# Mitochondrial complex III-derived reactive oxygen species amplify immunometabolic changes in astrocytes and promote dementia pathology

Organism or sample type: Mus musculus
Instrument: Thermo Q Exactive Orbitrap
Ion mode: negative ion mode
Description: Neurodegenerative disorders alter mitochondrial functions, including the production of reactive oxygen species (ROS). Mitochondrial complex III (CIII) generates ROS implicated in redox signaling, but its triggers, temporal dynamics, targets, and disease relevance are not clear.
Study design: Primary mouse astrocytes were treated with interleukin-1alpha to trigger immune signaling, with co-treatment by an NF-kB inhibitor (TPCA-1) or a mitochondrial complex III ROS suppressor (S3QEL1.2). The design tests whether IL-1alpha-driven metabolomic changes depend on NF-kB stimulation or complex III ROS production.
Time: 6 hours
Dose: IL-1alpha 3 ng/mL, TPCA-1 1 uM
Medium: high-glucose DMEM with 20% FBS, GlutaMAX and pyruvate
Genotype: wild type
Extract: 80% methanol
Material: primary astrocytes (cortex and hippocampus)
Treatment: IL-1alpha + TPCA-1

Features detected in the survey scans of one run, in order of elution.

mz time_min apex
183.067 5.70 1.0e5
210.078 5.70 9.6e4
176.083 5.70 9.5e4
174.078 5.70 9.2e4
353.049 5.70 9.0e4
191.094 5.70 8.9e4
153.067 5.70 8.7e4
168.078 5.70 8.6e4
108.020 5.70 8.5e4
192.078 5.70 8.2e4
186.113 5.70 7.5e4
213.089 5.70 7.3e4
156.057 5.70 7.2e4
219.088 5.70 6.6e4
196.062 5.70 6.3e4
190.073 5.70 6.2e4
215.093 5.70 5.7e4
197.083 5.70 4.7e4
213.078 5.70 4.3e4
176.046 5.70 3.4e4
202.051 5.72 2.0e5
181.009 5.74 1.8e5
117.056 5.76 3.7e5
176.039 5.76 9.1e4
328.151 5.76 4.4e4
136.051 5.83 3.9e5
150.067 5.83 3.0e5
159.067 5.83 2.1e5
162.067 5.83 1.4e5
160.063 5.83 8.4e4
246.981 5.85 9.9e4
301.026 5.85 7.2e4
195.114 5.85 6.1e4
383.029 5.85 5.8e4
818.591 5.85 5.5e4
263.012 5.85 5.0e4
463.009 5.85 3.6e4
405.024 5.85 3.3e4
203.002 5.87 3.7e4
134.072 5.91 4.1e5
95.025 5.91 4.1e5
189.078 5.91 4.1e5
127.051 5.91 3.9e5
139.051 5.91 3.8e5
105.046 5.91 3.8e5
144.057 5.91 3.7e5
160.063 5.91 3.6e5
158.072 5.91 3.5e5
186.078 5.91 3.4e5
198.078 5.91 3.4e5
121.041 5.91 3.1e5
202.073 5.91 3.1e5
135.056 5.91 3.0e5
200.094 5.91 2.9e5
166.062 5.91 2.8e5
108.057 5.91 2.7e5
154.062 5.91 2.5e5
201.078 5.91 2.5e5
164.083 5.91 2.4e5
185.083 5.91 2.4e5
180.078 5.91 2.4e5
160.051 5.91 2.3e5
178.062 5.91 2.2e5
205.073 5.91 2.2e5
187.062 5.91 2.2e5
184.062 5.91 2.2e5
172.063 5.91 2.2e5
108.020 5.91 2.2e5
149.047 5.91 2.0e5
168.078 5.91 2.0e5
174.067 5.91 2.0e5
216.089 5.91 2.0e5
191.094 5.91 1.9e5
193.073 5.91 1.9e5
212.094 5.91 1.8e5
174.078 5.91 1.8e5
133.041 5.91 1.7e5
210.078 5.91 1.6e5
110.036 5.91 1.6e5
161.083 5.91 1.6e5
203.094 5.91 1.6e5
225.089 5.91 1.6e5
153.067 5.91 1.6e5
183.067 5.91 1.5e5
214.073 5.91 1.5e5
140.046 5.91 1.4e5
228.089 5.91 1.4e5
192.078 5.91 1.4e5
234.975 5.91 1.4e5
81.046 5.91 1.4e5
191.057 5.91 1.4e5
215.105 5.91 1.4e5
152.046 5.91 1.3e5
94.041 5.91 1.3e5
190.073 5.91 1.2e5
192.089 5.91 1.2e5
207.089 5.91 1.1e5
146.036 5.91 1.1e5
137.072 5.91 1.1e5
231.978 5.91 1.1e5
104.025 5.91 1.1e5
122.072 5.91 1.0e5
147.056 5.91 1.0e5
196.062 5.91 1.0e5
164.046 5.91 1.0e5
217.084 5.91 1.0e5
211.073 5.91 1.0e5
173.047 5.91 9.7e4
199.073 5.91 9.3e4
201.089 5.91 9.2e4
169.052 5.91 9.1e4
188.094 5.91 9.0e4
117.046 5.91 8.8e4
165.067 5.91 8.7e4
188.057 5.91 8.6e4
241.084 5.91 8.6e4
199.062 5.91 7.6e4
200.057 5.91 7.4e4
213.078 5.91 6.7e4
197.083 5.91 6.6e4
227.105 5.91 6.3e4
119.061 5.91 6.2e4
208.930 5.91 5.3e4
203.057 5.91 5.0e4
176.093 5.91 4.7e4
199.098 5.91 4.7e4
181.072 5.91 4.5e4
184.886 5.91 4.0e4
164.058 5.91 3.6e4
181.051 5.91 3.2e4
160.842 5.93 1.3e5
143.991 5.93 1.2e5
162.839 5.93 1.2e5
178.978 5.93 8.8e4
201.035 5.93 3.9e4
133.992 6.00 9.9e4
243.062 6.04 3.3e5
279.039 6.04 1.4e5
303.083 6.04 5.2e4
281.036 6.04 4.7e4
306.058 6.06 5.2e4
121.041 6.08 5.6e4
141.011 6.11 3.5e4
177.022 6.13 1.7e5
515.174 6.13 7.1e4
195.088 6.15 9.5e4
144.103 6.15 6.4e4
212.002 6.15 3.2e4
245.078 6.17 1.6e5
225.098 6.17 1.6e5
121.041 6.17 4.9e4
238.989 6.17 3.5e4
165.077 6.19 3.7e5
281.054 6.19 6.5e4
305.099 6.19 4.3e4
318.994 6.19 3.2e4
161.082 6.21 3.1e5
514.672 6.21 1.4e5
501.665 6.21 7.0e4
447.034 6.30 1.2e5
531.004 6.32 5.0e4
299.037 6.32 4.6e4
201.035 6.32 4.5e4
220.009 6.34 7.9e4
192.990 6.34 7.5e4
217.022 6.34 4.3e4
217.034 6.37 1.6e5
201.016 6.37 5.1e4
381.027 6.37 4.3e4
359.046 6.39 6.3e4
143.915 6.39 5.8e4
277.043 6.39 3.4e4
500.657 6.41 5.9e4
591.013 6.41 4.2e4
141.011 6.41 3.5e4
613.007 6.41 3.3e4
343.037 6.43 2.5e5
465.033 6.43 5.9e4
381.005 6.43 5.4e4
242.013 6.43 4.7e4
222.044 6.43 3.8e4
365.031 6.45 3.2e5
507.043 6.48 5.9e4
299.002 6.48 4.9e4
379.003 6.48 3.8e4
425.040 6.50 1.4e5
226.083 6.50 4.8e4
285.026 6.52 1.1e5
345.034 6.52 6.8e4
112.922 6.54 3.6e4
357.061 6.56 1.2e5
220.065 6.56 5.5e4
136.051 6.58 7.9e4
274.036 6.58 6.9e4
227.997 6.58 6.3e4
274.024 6.58 4.1e4
178.027 6.58 3.4e4
147.045 6.60 3.5e5
162.023 6.60 2.4e5
530.097 6.60 8.2e4
277.011 6.60 5.8e4
255.029 6.60 5.5e4
612.100 6.60 3.5e4
158.046 6.62 2.3e5
552.092 6.62 7.1e4
247.078 6.64 8.1e4
188.092 6.64 5.1e4
193.033 6.64 3.7e4
107.050 6.66 1.6e5
286.067 6.66 5.2e4
717.158 6.66 3.9e4
657.150 6.66 3.9e4
211.061 6.66 3.6e4
249.049 6.69 2.6e5
470.089 6.69 1.8e5
493.144 6.69 1.5e5
448.095 6.69 1.2e5
364.042 6.69 6.1e4
449.096 6.69 6.0e4
262.048 6.69 4.7e4
411.141 6.71 3.3e5
165.069 6.71 1.8e5
204.064 6.71 1.6e5
186.041 6.71 9.9e4
575.146 6.71 8.1e4
328.078 6.71 8.0e4
635.155 6.71 7.1e4
261.038 6.71 6.1e4
260.059 6.71 5.1e4
740.213 6.71 4.0e4
309.057 6.71 3.9e4
351.132 6.73 2.5e5
222.030 6.73 2.5e5
553.152 6.73 9.5e4
450.092 6.73 4.3e4
486.063 6.73 3.6e4
141.023 6.73 3.3e4
164.081 6.75 1.1e5
164.060 6.75 7.0e4
201.088 6.75 4.0e4
134.895 6.75 3.9e4
282.038 6.77 7.4e4
217.108 6.77 5.2e4
239.140 6.77 5.0e4
164.018 6.77 3.9e4
210.931 6.77 3.3e4
416.081 6.77 3.2e4
446.045 6.77 3.2e4
267.090 6.79 9.0e4
334.078 6.79 6.4e4
224.027 6.81 8.2e4
146.082 6.81 3.6e4
130.080 6.83 1.5e5
146.966 6.85 3.9e5
222.077 6.85 1.0e5
519.168 6.85 3.8e4
229.020 6.87 3.2e5
311.023 6.87 9.2e4
158.910 6.87 8.8e4
170.833 6.87 5.1e4
169.011 6.89 1.9e5
317.148 6.89 1.1e5
377.156 6.89 7.5e4
197.007 6.89 5.0e4
202.108 6.89 4.4e4
257.015 6.89 3.4e4
371.032 6.89 3.3e4
130.127 6.91 1.4e5
287.054 6.91 9.6e4
130.077 6.91 8.0e4
138.987 6.91 7.1e4
459.159 6.91 4.4e4
168.999 6.91 4.1e4
240.085 6.91 3.6e4
130.091 6.93 4.3e5
208.934 6.93 7.2e4
130.098 6.93 6.2e4
146.966 6.95 4.3e5
237.124 6.95 1.5e5
189.034 6.95 1.2e5
190.043 6.95 1.0e5
158.118 6.95 9.7e4
485.183 6.95 8.5e4
226.075 6.95 6.9e4
162.839 6.95 6.7e4
356.098 6.95 6.1e4
486.185 6.95 6.0e4
160.842 6.95 5.3e4
218.139 6.95 3.5e4
344.132 6.95 3.4e4
214.069 6.95 3.3e4
188.046 6.97 3.2e5
131.084 6.97 2.8e5
343.172 6.97 1.8e5
160.061 6.97 1.6e5
425.175 6.97 8.0e4
213.093 6.97 8.0e4
110.976 6.97 6.0e4
228.064 6.97 5.4e4
92.928 6.97 4.3e4
246.057 6.97 3.6e4
475.214 6.97 3.2e4
122.025 6.99 3.5e5
215.065 6.99 2.1e5
567.186 6.99 7.2e4
356.027 6.99 3.4e4
283.164 7.01 2.8e5
170.079 7.01 1.4e5
274.024 7.01 8.7e4
285.089 7.01 4.4e4
151.007 7.01 4.0e4
507.177 7.01 3.3e4
225.098 7.03 5.1e4
195.033 7.03 4.2e4
180.033 7.03 3.5e4
142.025 7.03 3.4e4
122.025 7.05 3.1e5
214.015 7.05 8.3e4
128.072 7.05 5.0e4
133.050 7.07 1.4e5
201.053 7.07 6.9e4
216.990 7.07 3.4e4
130.083 7.09 2.1e5
207.077 7.09 5.2e4
190.051 7.09 4.6e4
314.073 7.09 3.9e4
254.080 7.11 3.7e5
117.056 7.11 2.0e5
322.077 7.11 1.1e5
218.094 7.11 6.3e4
276.061 7.11 4.6e4
247.166 7.11 3.6e4
176.092 7.13 2.7e5
437.213 7.13 1.3e5
382.096 7.13 1.3e5
303.081 7.13 4.3e4
168.041 7.13 3.5e4
300.106 7.15 2.8e5
300.093 7.15 1.5e5
130.051 7.15 1.3e5
146.082 7.15 6.8e4
219.101 7.15 3.6e4
237.992 7.15 3.4e4
382.109 7.17 6.6e4
360.115 7.17 5.5e4
249.055 7.17 5.5e4
201.035 7.17 5.5e4
178.972 7.17 4.6e4
426.041 7.17 4.0e4
464.099 7.17 4.0e4
267.073 7.19 1.7e5
498.111 7.21 4.7e4
130.051 7.25 3.1e5
294.093 7.27 4.4e4
218.054 7.27 3.6e4
122.025 7.29 3.3e5
130.127 7.29 1.1e5
226.075 7.29 7.4e4
147.066 7.29 5.6e4
452.078 7.29 4.0e4
141.022 7.29 3.5e4
248.054 7.31 8.8e4
130.097 7.31 7.0e4
227.092 7.31 5.7e4
330.057 7.31 5.1e4
486.185 7.31 5.0e4
370.076 7.31 4.5e4
731.192 7.31 4.0e4
507.177 7.31 3.9e4
130.082 7.34 4.3e5
130.083 7.34 4.0e5
414.110 7.34 2.1e5
436.104 7.34 2.0e5
343.172 7.34 1.9e5
485.184 7.34 8.8e4
425.175 7.34 6.9e4
600.110 7.34 3.5e4
114.936 7.34 3.4e4
101.024 7.36 3.4e5
283.163 7.36 3.0e5
496.113 7.36 1.3e5
518.107 7.36 1.0e5
567.186 7.36 9.8e4
130.047 7.36 9.5e4
497.115 7.36 7.7e4
649.190 7.36 6.7e4
148.007 7.36 6.5e4
82.954 7.36 5.6e4
201.034 7.40 5.4e4
131.093 7.42 9.1e4
169.062 7.46 9.4e4
578.116 7.46 7.3e4
556.121 7.46 3.3e4
121.050 7.48 3.7e5
112.040 7.48 1.7e5
190.072 7.50 1.8e5
225.024 7.50 5.8e4
147.047 7.50 4.0e4
118.969 7.52 7.2e4
301.026 7.54 5.0e4
